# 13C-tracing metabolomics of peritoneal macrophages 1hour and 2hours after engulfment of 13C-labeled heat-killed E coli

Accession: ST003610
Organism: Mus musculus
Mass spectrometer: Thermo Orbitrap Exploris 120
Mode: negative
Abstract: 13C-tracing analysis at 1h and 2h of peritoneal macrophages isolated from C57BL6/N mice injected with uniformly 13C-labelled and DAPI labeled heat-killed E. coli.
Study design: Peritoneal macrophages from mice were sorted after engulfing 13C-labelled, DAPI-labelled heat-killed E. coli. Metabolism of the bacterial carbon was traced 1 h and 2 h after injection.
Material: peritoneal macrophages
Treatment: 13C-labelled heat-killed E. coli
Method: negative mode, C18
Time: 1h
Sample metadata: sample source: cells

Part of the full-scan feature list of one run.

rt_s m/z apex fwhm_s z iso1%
208 129.056 9.8e4 5 - -
208 461.349 9.8e4 2 - -
208 305.216 8.1e4 5 - -
208 525.374 3.6e5 35 - -
208 535.403 3.0e5 20 - -
208 826.597 1.5e5 12 - -
209 94.925 6.0e5 25 - -
209 758.527 2.6e5 21 - -
209 367.246 2.1e5 2 - -
209 611.329 1.3e5 2 - -
209 445.256 1.0e5 3 - -
209 505.375 9.4e4 3 - -
209 821.649 5.1e5 24 - -
209 437.305 2.8e5 28 - -
209 134.897 2.3e5 2 - -
209 778.554 1.6e5 18 - -
209 703.599 1.4e5 4 - -
209 402.142 1.3e5 8 - -
209 418.344 1.1e5 10 - -
209 395.239 9.9e4 7 - -
209 309.174 9.9e4 2 - -
209 680.477 9.8e4 2 - -
209 758.497 9.7e4 6 - -
209 874.490 9.0e4 2 - -
209 237.099 8.7e4 3 - -
209 365.237 8.1e4 5 - -
209 365.250 4.2e5 4 - -
209 754.552 2.3e5 22 - -
209 724.528 1.8e5 9 - -
209 762.585 1.2e5 5 - -
209 411.288 9.0e4 3 - -
209 337.018 8.1e4 3 - -
209 389.292 2.5e5 5 - -
209 298.156 1.1e5 8 - -
209 365.288 9.9e4 3 - -
209 668.612 8.0e4 2 - -
210 777.557 3.2e5 4 - -
210 367.246 2.1e5 2 - -
210 112.015 9.9e4 4 - -
210 705.578 9.9e4 2 - -
210 171.103 8.2e4 2 - -
210 822.651 2.5e5 24 - -
210 823.645 2.2e5 19 - -
210 377.086 9.5e4 2 - -
210 525.357 9.1e4 2 - -
210 481.115 8.9e4 6 - -
210 115.004 8.6e4 3 - -
210 353.200 8.4e4 2 - -
210 524.381 3.4e5 18 - -
210 743.523 1.0e5 5 - -
211 649.518 2.5e5 17 - -
211 91.317 2.1e5 9 - -
211 331.284 1.2e5 11 - -
211 453.271 1.2e5 11 - -
211 802.552 4.7e5 46 - -
211 766.516 2.1e5 3 - -
211 682.546 1.6e5 8 - -
211 538.396 1.1e5 6 - -
211 327.180 9.8e4 6 - -
211 345.174 9.7e4 4 - -
211 723.980 9.7e4 2 - -
211 805.552 9.1e4 1 - -
211 752.589 3.4e5 25 - -
211 447.236 1.7e5 27 - -
211 351.231 1.4e5 13 - -
211 772.532 9.6e4 2 - -
211 572.328 4.8e5 46 - -
211 594.376 3.3e5 20 - -
211 127.341 1.6e5 2 - -
211 423.145 1.1e5 14 - -
211 846.635 1.1e5 6 - -
211 753.547 1.1e5 3 - -
211 799.555 1.0e5 1 - -
211 651.516 8.9e4 10 - -
211 547.235 8.1e4 5 - -
212 737.516 3.8e5 26 - -
212 681.553 3.5e5 15 - -
212 581.401 2.8e5 26 - -
212 733.434 2.1e5 21 - -
212 591.332 1.8e5 3 - -
212 767.521 9.2e4 15 - -
212 662.378 9.0e4 2 - -
212 369.268 3.8e5 4 - -
212 713.426 2.4e5 28 - -
212 306.197 1.2e5 2 - -
212 180.034 1.0e5 6 - -
212 461.349 1.0e5 4 - -
212 192.083 9.4e4 5 - -
212 548.425 9.2e4 4 - -
212 237.098 8.8e4 4 - -
212 365.280 3.9e5 4 - -
212 821.567 3.8e5 38 - -
212 849.644 1.6e5 6 1 56
212 728.561 8.4e4 4 - -
212 457.275 8.2e4 11 - -
212 737.625 8.2e4 4 - -
212 147.019 9.2e4 10 - -
213 112.986 6.4e5 19 - -
213 367.246 2.2e5 2 - -
213 291.067 1.1e5 16 - -
213 341.167 1.0e5 1 - -
213 657.461 9.0e4 5 - -
213 582.404 1.1e5 8 - -
213 136.899 8.0e4 1 - -
213 127.341 1.6e5 5 - -
213 650.521 1.1e5 7 - -
213 687.981 1.0e5 2 - -
213 281.129 9.0e4 2 - -
213 782.565 8.3e4 3 - -
214 369.267 4.5e5 2 - -
214 347.094 5.7e5 53 - -
214 91.317 1.9e5 2 - -
214 335.021 1.8e5 15 - -
214 573.323 1.2e5 4 - -
214 343.181 1.1e5 3 - -
214 89.024 1.1e5 11 - -
214 505.206 1.0e5 11 - -
214 575.248 9.1e4 3 - -
214 293.175 8.1e4 3 - -
214 344.170 2.2e5 7 - -
214 801.565 1.5e5 3 - -
214 509.394 1.4e5 2 - -
214 736.529 1.3e5 15 - -
214 315.254 1.1e5 4 - -
214 367.273 2.7e5 3 - -
214 367.246 2.2e5 4 - -
214 759.661 1.4e5 4 - -
214 110.976 9.5e4 4 - -
215 445.372 6.9e5 3 1 28
215 589.469 3.9e5 3 1 42
215 523.350 3.1e5 3 - -
215 309.174 8.4e4 4 - -
215 134.897 2.8e5 5 - -
215 699.980 8.7e4 2 - -
215 349.073 8.2e4 3 - -
215 118.927 8.8e5 19 - -
215 757.657 7.2e5 3 1 60
215 567.536 5.9e5 2 1 52
215 341.223 4.1e5 3 1 25
215 797.551 2.9e5 14 1 56
215 545.238 2.6e5 7 - -
215 68.174 2.2e5 3 - -
215 329.270 2.0e5 2 - -
215 91.317 1.9e5 2 - -
215 681.544 1.8e5 5 - -
215 589.518 1.6e5 1 - -
215 70.816 1.4e5 3 - -
215 383.257 1.1e5 7 - -
215 925.844 9.3e4 3 - -
215 411.288 8.8e4 4 - -
215 743.523 8.0e4 2 - -
215 126.965 6.8e5 70 - -
215 83.025 3.3e5 2 - -
215 570.466 1.8e5 5 - -
215 80.975 1.3e5 5 - -
215 817.623 1.0e5 5 - -
215 451.292 9.1e4 3 - -
215 240.081 9.0e4 7 - -
216 369.268 3.5e5 2 - -
216 311.981 1.2e5 2 - -
216 616.559 9.0e4 2 - -
216 112.015 8.8e4 2 - -
216 407.060 8.4e4 5 - -
216 365.279 3.9e5 2 - -
216 420.153 2.5e5 21 - -
216 799.555 1.3e5 5 - -
216 753.589 1.2e5 6 - -
216 712.987 9.9e4 5 - -
216 757.524 4.1e5 31 - -
216 389.292 2.2e5 5 - -
216 511.340 1.5e5 5 - -
216 661.376 1.4e5 6 - -
216 156.866 1.4e5 18 - -
216 737.495 1.1e5 4 - -
216 493.188 1.1e5 3 - -
216 705.577 9.8e4 2 - -
217 402.142 1.6e5 5 - -
217 740.518 1.0e5 5 - -
217 275.050 8.1e4 4 - -
217 216.854 4.3e5 11 - -
217 369.268 3.8e5 1 - -
217 639.576 2.2e5 2 - -
217 248.973 9.8e4 2 - -
217 444.261 9.5e4 6 - -
217 405.268 9.4e4 2 - -
217 761.561 8.3e4 5 - -
217 345.256 2.4e5 3 - -
217 343.177 2.2e5 9 - -
217 174.042 8.6e4 5 - -
218 659.379 3.5e5 6 - -
218 134.897 2.7e5 3 - -
218 91.317 1.8e5 6 - -
218 127.341 1.4e5 7 - -
218 341.169 1.4e5 3 - -
218 513.303 9.5e4 5 - -
218 551.363 9.2e4 3 - -
218 767.521 8.8e4 5 - -
218 365.249 4.1e5 3 - -
218 537.394 3.3e5 7 - -
218 75.284 3.3e5 33 - -
